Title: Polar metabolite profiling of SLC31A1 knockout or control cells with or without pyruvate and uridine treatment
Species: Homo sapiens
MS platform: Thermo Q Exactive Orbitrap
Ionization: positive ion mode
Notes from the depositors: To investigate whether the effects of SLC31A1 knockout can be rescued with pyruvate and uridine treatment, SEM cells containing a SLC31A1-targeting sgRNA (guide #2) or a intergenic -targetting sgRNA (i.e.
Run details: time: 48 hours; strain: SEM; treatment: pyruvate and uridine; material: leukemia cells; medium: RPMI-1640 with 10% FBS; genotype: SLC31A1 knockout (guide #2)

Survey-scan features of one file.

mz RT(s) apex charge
170.092 174 1.5e5 -
253.082 174 1.5e5 -
198.076 174 1.3e5 -
164.067 174 9.9e4 -
142.123 174 9.9e4 -
228.098 174 8.5e4 -
141.066 175 4.1e5 -
170.045 175 2.2e5 -
123.040 175 5.7e4 -
253.128 175 5.7e4 -
180.065 175 5.4e4 -
104.070 177 3.3e5 -
340.112 177 2.9e5 -
239.102 177 2.5e5 -
215.139 177 1.9e5 -
255.109 177 7.3e4 -
160.097 177 5.3e4 -
192.087 178 2.1e5 -
296.123 178 1.7e5 -
185.044 178 1.6e5 -
626.008 178 1.2e5 -
128.071 178 1.1e5 -
445.107 178 1.0e5 -
166.155 178 8.9e4 -
258.097 178 6.6e4 -
200.164 178 6.2e4 -
264.107 178 4.8e4 -
136.087 180 3.0e5 -
166.091 180 2.7e5 -
170.117 180 2.1e5 -
188.092 180 2.1e5 -
148.063 180 8.4e4 -
289.102 180 7.1e4 -
197.128 180 5.0e4 -
218.102 181 2.0e5 -
303.070 181 1.9e5 -
212.103 181 9.2e4 -
225.087 181 8.3e4 -
298.139 181 6.7e4 -
472.914 181 6.3e4 -
